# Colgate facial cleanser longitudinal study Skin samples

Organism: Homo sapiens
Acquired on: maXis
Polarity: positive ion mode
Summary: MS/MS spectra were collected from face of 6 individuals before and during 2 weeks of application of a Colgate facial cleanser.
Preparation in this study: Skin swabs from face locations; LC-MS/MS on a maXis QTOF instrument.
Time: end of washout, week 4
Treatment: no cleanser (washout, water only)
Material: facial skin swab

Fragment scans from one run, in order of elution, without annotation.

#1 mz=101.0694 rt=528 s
101.0696/100  100.1114/18  100.0742/16

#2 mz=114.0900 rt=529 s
114.0886/100  113.0583/10

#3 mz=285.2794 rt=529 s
285.2824/100  257.2513/77  258.2532/12  276.2567/12  275.2619/10  215.2051/9  269.1845/9  139.1146/8  187.1707/6  242.8779/6

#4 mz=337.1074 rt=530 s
337.1102/100  321.3194/12  211.0830/12  96.0534/11  226.2138/9  335.2079/9  125.0978/8  237.1134/7  195.1190/7  263.1696/7  217.1109/7  205.0770/5  335.2332/4  233.1391/3  231.1043/2  275.2691/2  251.1924/2

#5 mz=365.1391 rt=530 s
365.1399/100  284.2958/14  265.1409/12  249.1161/11  123.0432/10  305.2641/7  363.1885/7  199.9724/6  205.0800/6  363.2117/5  363.2519/4  284.3356/4  267.1589/4  193.0881/4  163.1201/4

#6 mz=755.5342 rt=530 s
755.5322/100  157.1245/14  123.9685/13  337.1057/13  101.0983/13  333.1312/12  167.1077/11  379.3466/11  351.2206/11  125.0740/10  283.1619/10  289.1446/10  90.0660/10  501.2826/10  662.4925/10  753.4901/10  431.2679/9  241.1648/9  297.1893/9  443.3307/9  661.3255/9  241.2167/9  290.0974/9  476.2834/9  121.1046/9  753.4550/9  497.3296/8  329.2151/8

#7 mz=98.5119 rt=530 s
98.0701/100  98.3393/38

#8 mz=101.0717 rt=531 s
101.0715/100  82.9373/9

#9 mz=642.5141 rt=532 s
258.1646/100  117.0905/98  640.4569/93  543.3830/71  173.1173/43  225.1751/36  277.1837/32  309.1196/31  169.1982/30  184.1344/30  253.1111/29  267.0807/29  249.1350/28  293.0982/28  335.1880/26  99.0437/24  624.5690/24  237.1135/24  261.2138/23  453.2065/22  259.1739/22  317.1645/22  336.2214/22  411.3277/22  97.0651/21  213.1462/21  342.2069/21  563.3799/21

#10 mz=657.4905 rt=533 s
657.4993/100  233.1155/14  655.4794/13  402.2322/11  251.1458/10  377.2419/10  401.2434/10  264.2818/9  293.2197/8  225.1570/7  265.1076/7  283.2105/7  465.2530/7  124.0877/6  175.1317/6  513.3848/6  95.0885/6  355.2422/6  213.1620/6  235.1312/6  305.2048/6  386.2502/6  640.5143/6  352.2797/5  327.1114/5  411.3687/5  271.1503/5  317.1794/5

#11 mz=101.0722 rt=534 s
101.0714/100  100.1123/26  100.0721/22  101.0356/12

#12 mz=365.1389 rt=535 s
365.1421/100  195.1221/20  212.1808/17  169.1306/14  303.1574/12  301.1499/8  151.0984/8  223.1541/7  237.1105/7  305.1383/7  347.2671/6

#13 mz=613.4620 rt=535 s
613.4622/100  611.4242/17  611.9164/9  351.1826/5  411.3661/5  355.0624/4  161.0998/4  357.0665/4  551.4144/4  305.2352/4  342.1609/3  237.1451/3  281.2435/3  276.1822/3  175.1295/3  291.1640/3  175.1130/3  611.2698/3  287.1981/3  306.1385/3  145.0849/3  273.1460/3  611.5228/2  328.1519/2  333.1992/2  323.1504/2  172.1337/2  248.9859/2

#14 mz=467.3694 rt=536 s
467.3751/100  465.2143/27  185.1164/23  116.0681/21  123.0414/20  349.3419/19  259.0915/18  429.3920/17  153.0897/14  253.1302/14  465.3569/14  423.1818/14  465.2631/14  295.2648/13  253.1834/13  339.2170/13  464.2340/13  125.0961/13  465.3853/12  448.4318/12  301.0620/11  353.1895/11  123.1091/11  293.0892/11  465.3247/10  195.0573/10  337.1567/10  411.0394/9

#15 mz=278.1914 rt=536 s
278.1945/100  233.1324/21  243.2130/5  256.7365/5

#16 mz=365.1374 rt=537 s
349.3493/100  135.1175/87  209.0819/79  147.1146/76  363.1760/76  97.0992/58  196.1783/56  179.1768/51  363.2005/49  233.1714/47  307.0996/39  309.1784/38  241.2264/35  363.1405/29  235.1265/27  293.0902/27  307.1503/21  263.1243/20  249.8046/17  262.1984/12

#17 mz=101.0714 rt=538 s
101.0677/100  100.1171/27  100.0724/26  100.9455/14

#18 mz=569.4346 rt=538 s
569.4380/100  552.5076/4  259.1313/4  280.2717/4  279.2046/4  209.0750/4  567.4523/4  113.1285/3  126.1367/3  251.0842/3  249.1452/3  327.2395/3  313.2671/3  265.1053/3  262.2578/3  283.1149/3  309.2800/3  313.1636/3  191.1419/2  224.2328/2  299.2537/2  327.3399/2  273.2335/2  151.1121/2  265.2636/2  263.2373/2  102.0880/2  424.2674/2

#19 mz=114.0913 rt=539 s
114.0928/100  86.0650/7  106.9204/4

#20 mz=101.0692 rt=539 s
101.0726/100  82.9338/28

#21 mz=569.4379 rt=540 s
569.4447/100  264.2701/35  552.5004/21  97.1029/18  553.5022/18  265.2634/16  567.4272/16  94.0656/14  165.1293/14  283.2866/13  215.1958/12  342.3329/12  321.1702/12  567.4622/12  129.0942/10  566.4443/10  294.1900/10  309.1678/10  311.3034/10  231.0616/10  549.4646/9  191.0688/9  181.0919/9  312.3128/9  219.1408/8  255.1525/8  286.2054/8  179.1069/8

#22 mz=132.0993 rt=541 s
132.0985/100  121.9629/66  86.0946/49  116.0213/12

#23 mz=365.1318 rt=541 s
169.0474/100  363.1796/72  195.1247/59  328.2183/54  265.1057/49  363.2411/48  169.0823/40  205.1270/40  310.3101/39  139.1464/37  251.0778/35  305.1416/34  251.1274/31  209.0790/28  307.1624/27  319.2033/25  329.1446/18  159.1157/10

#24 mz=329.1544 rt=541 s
329.1569/100  123.0769/16  97.0651/15  327.1995/14  263.8857/14  249.1856/13  237.2241/13  181.0840/12  327.2495/12  139.0724/12

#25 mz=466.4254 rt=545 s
226.2193/100  244.2300/69  227.2236/27  251.1233/6  170.1497/5  267.1498/5  254.2536/5  464.3727/5  272.2587/5  226.0442/4  337.2882/4  235.0939/4  425.3780/4  194.1354/4  266.2271/4  98.9859/4  125.0655/4  163.0755/4  449.3094/4  213.1317/4  430.0731/3  137.0960/3  370.0985/3

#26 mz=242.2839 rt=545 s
242.2872/100  223.1408/9  201.2039/9  207.1096/7  181.1186/7

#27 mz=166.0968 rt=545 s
166.0974/100  124.0874/28

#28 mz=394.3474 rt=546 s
394.3430/100  95.0865/29  150.1080/17  250.1542/14  267.2425/13  291.0826/13  279.0860/12  289.2912/12  124.0504/11  242.1975/10  333.1070/10  103.0182/9  392.3220/9  319.2430/8  169.0852/8  279.1244/8  172.1253/8  281.2099/8  124.0836/8  275.1208/8  323.2560/7  337.1132/6  392.1214/6  323.1325/3

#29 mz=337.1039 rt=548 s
337.1014/100  335.2157/10  317.2047/6  301.2455/5  335.1549/5  289.1022/5  152.1519/4  279.0175/4  262.2548/4  223.2066/3  335.3055/3  273.8535/3  263.3050/2  212.1978/2

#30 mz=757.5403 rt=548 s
757.5350/100  755.5720/7  283.2577/4  429.0879/4  171.0983/4  319.1905/3  317.1960/3  203.1255/3  263.1278/3  753.5196/3  531.3082/2  99.0759/2  113.0978/2  754.6063/2  281.0528/2  157.1265/2  171.1392/2  236.9832/2  496.4564/2  385.2727/2  471.2816/2  233.1697/2  615.4540/2  281.2596/2  581.2261/2  267.1607/2  284.2622/2  307.1088/2

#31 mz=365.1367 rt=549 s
365.1400/100  137.1025/11  363.2254/10  267.0822/9  363.1689/7  325.2015/7  231.0550/6  197.0382/5  198.2553/3

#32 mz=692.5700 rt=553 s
281.2475/100  692.5620/49  219.2162/44  255.2351/43  168.1096/32  608.0187/30  115.0365/24  173.1319/24  690.4921/24  182.0858/23  480.2927/23  267.1617/22  361.2358/22  394.3600/22  689.5192/22  127.0635/21  291.2743/21  132.1055/21  283.2655/20  367.3616/20  635.5905/20  689.5570/20  689.4922/20  384.3159/20  433.2867/20  327.1380/19  157.1211/19  647.3890/19

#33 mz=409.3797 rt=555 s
409.3772/100  95.0856/17  205.1990/14  259.2382/14  217.1977/13  137.1307/12  105.0659/12  161.1327/11  407.2186/11  353.3236/11  111.1162/11  187.1516/10  123.1167/10  192.1788/9  83.0807/9  231.2021/9  271.2368/7  175.1107/7  311.2697/7  202.1640/7  163.1401/6  203.1776/6  109.0967/6  255.2104/6  93.0662/6  286.2603/6  173.1370/6  177.1586/6

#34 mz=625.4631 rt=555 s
622.0258/100  625.4645/72  623.0264/52  289.9425/5  623.4844/5  331.9494/5  267.9397/5  256.2720/5  291.9395/4  290.9254/4  247.9277/4  250.9099/4  117.0909/4  197.2312/4  541.0155/4  274.9316/4  133.0846/4  239.1287/4  413.9696/4  309.9480/3  622.5347/3  103.0749/3  333.9457/3  335.2941/3

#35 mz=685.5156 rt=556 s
233.1819/100  411.3646/96  173.1217/92  683.5446/89  108.0865/84  159.1375/77  225.0438/75  228.2142/73  115.0720/70  291.2204/66  124.0864/65  285.0127/61  435.2399/58  177.1098/57  560.3876/56  599.9473/56  481.3557/53  87.0426/52  503.3034/52  597.9418/50  626.4875/50  161.1313/48  283.1913/46  175.1296/46  131.0876/45  270.9385/44  484.3916/44  682.0545/44

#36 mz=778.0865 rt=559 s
693.9935/100  778.0848/28  736.0288/21  694.9981/18  449.9562/16  429.9480/15  283.2603/14  561.9628/10  233.1734/7  775.5953/7  175.1241/6  203.1317/6  317.9334/6  347.9702/6  157.1300/6  295.2619/6  292.2144/5  541.9656/5  695.9886/5  315.9435/5  245.9408/5  255.2319/5  131.1084/5  175.0927/4  199.1663/4  225.9346/4  467.3155/4  607.4219/4

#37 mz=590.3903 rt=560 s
279.0763/100  419.2300/78  475.2849/54  531.3456/48  363.1652/31  175.1297/28  335.1509/25  117.0856/24  476.2913/22  201.1706/21  95.0875/21  169.1883/20  123.0471/19  155.1762/19  231.1520/19  511.2761/19  573.4427/19  325.2627/18  112.1194/17  315.2410/17  118.0875/15  207.2098/15  247.2016/15  393.1860/14  425.2474/14  508.4300/14  587.4407/14  245.1513/14

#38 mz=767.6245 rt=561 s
285.2810/100  117.0903/74  227.2322/49  286.2801/40  233.1723/36  343.3190/32  101.0981/26  767.6330/24  175.1349/24  313.3108/24  765.5353/22  173.1180/21  722.0108/21  361.3252/19  344.3271/18  228.2341/17  372.3537/16  297.2766/15  283.2630/14  765.6485/14  426.3108/13  159.1379/13  109.0780/13  203.1633/13  764.0848/13  765.3932/13  176.1419/12  447.3092/11

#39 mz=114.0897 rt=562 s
114.0923/100  113.0935/20  113.1631/5  114.1863/5  114.3974/5

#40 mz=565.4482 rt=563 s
565.4432/100  175.1282/26  171.1700/24  425.3148/23  155.1837/21  176.1320/21  83.0891/19  200.9029/19  272.1425/19  266.2865/17  125.0816/17  165.0846/16  157.1217/16  462.4030/16  99.0414/16  164.9128/16  450.3786/15  101.0984/15  117.0939/14  345.2545/14  550.5048/14  282.2802/14  421.2466/14  227.2396/13  281.2377/13  309.3296/13  311.3077/12  453.3775/12

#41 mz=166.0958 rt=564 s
166.0947/100  124.0885/30

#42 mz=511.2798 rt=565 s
142.9355/100  264.2580/47  236.2363/24  492.4975/22  489.8114/21  511.2774/21  113.0962/15  228.2014/15  99.0433/15  393.1660/15  113.0579/14  239.2203/13  509.3712/13  228.1277/12  217.8544/12  280.8676/12  432.2759/12  157.1182/11  149.1351/11  250.2486/11  469.8631/10  278.2810/10  379.8149/10  282.2769/10  151.0700/10  397.7905/9  473.0210/9  422.9897/8

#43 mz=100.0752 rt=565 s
100.0752/100  99.0555/29  100.1105/18

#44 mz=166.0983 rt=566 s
166.0953/100  121.1036/8

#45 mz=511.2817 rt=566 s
142.9376/100  113.0582/34  129.0494/24  144.9391/22  206.9754/21  115.0740/20  145.0811/20  160.9467/20  175.1465/19  511.2824/16  467.3677/16  282.9912/16  450.2696/16  211.0816/15  253.1328/14  95.0846/13  168.1729/13  226.2104/13  123.0767/13  201.8612/13  279.1566/13  292.2893/12  246.8028/12  509.4150/12  492.3036/11  254.2531/10  163.1105/10  493.4786/10

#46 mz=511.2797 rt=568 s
142.9350/100  251.1333/16  137.0986/14  123.0768/10  257.2148/10  185.1565/10  273.8002/9  114.0984/9  293.1596/9  424.3388/9  489.8224/9  181.0888/8  242.2154/8  274.1882/8  228.1229/8  490.0709/8  189.1256/8  157.1141/7  251.0839/7  423.3341/7  199.1643/6  348.2578/6  449.2224/6  325.1230/6  377.3192/6  509.4111/6  345.1768/5

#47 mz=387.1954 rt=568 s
387.2006/100  385.2571/62  195.0919/21  299.0623/18  121.1034/17  84.0723/17  213.1178/16  385.3183/16  207.0360/16  98.0726/14  311.1860/13  185.0845/13  167.0563/12  196.0761/6  145.1055/5  309.2021/5  313.0648/5  223.0598/3

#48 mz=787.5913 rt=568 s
787.5892/100  785.5875/21  117.0924/18  115.1123/13  124.0853/12  177.1163/10  784.6407/9  251.1789/7  589.4585/7  308.0532/7  429.0861/7  173.0987/7  145.1197/6  175.1322/6  442.2748/6  169.1982/6  783.6357/6  325.2186/6  198.1075/6  262.1749/6  349.2505/6  531.3563/6  411.2161/5  419.3264/5  495.2718/5  242.2183/5  263.1580/5  505.3287/5

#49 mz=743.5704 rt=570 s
743.5690/100  175.1311/4  117.0949/3  284.2690/3  740.6224/2  233.1781/2  741.5901/2  283.2599/2  359.0251/2  299.0594/2  301.0596/2  255.2296/1  86.9264/1  487.3245/1  227.1977/1  256.2476/1  115.0817/1  415.3355/1  203.1288/1  274.2130/1  321.2418/1  466.3326/1  741.5433/1  344.9558/1  523.3840/1  159.1025/1  246.2142/1  740.5388/1

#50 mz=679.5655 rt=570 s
175.1316/100  117.0907/97  313.3117/89  255.2658/79  173.1472/68  233.1725/45  291.2128/42  314.3101/29  127.1451/28  677.4156/28  115.1114/26  407.2920/22  331.3259/21  597.9435/21  99.0792/19  256.2682/18  371.3538/18  231.1941/18  656.4672/17  429.3926/17  185.1605/16  197.2182/16  466.3498/16  175.1630/15  357.0607/15  115.0773/15  141.1571/14  214.1913/14

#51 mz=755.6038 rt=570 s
755.5991/100  228.2051/6  227.1951/5  161.1242/4  425.2092/4  118.0861/4  175.1280/4  166.1266/4  291.2202/4  146.9975/3  283.2571/3  723.5256/3  81.0706/3  145.1207/3  470.3273/3  475.2101/3  713.9489/3  753.5600/3  437.1925/3  165.0884/3  256.2239/3  282.2615/3  196.1120/3  284.2709/3  499.3547/3  351.2986/3  269.2404/3  461.2728/3
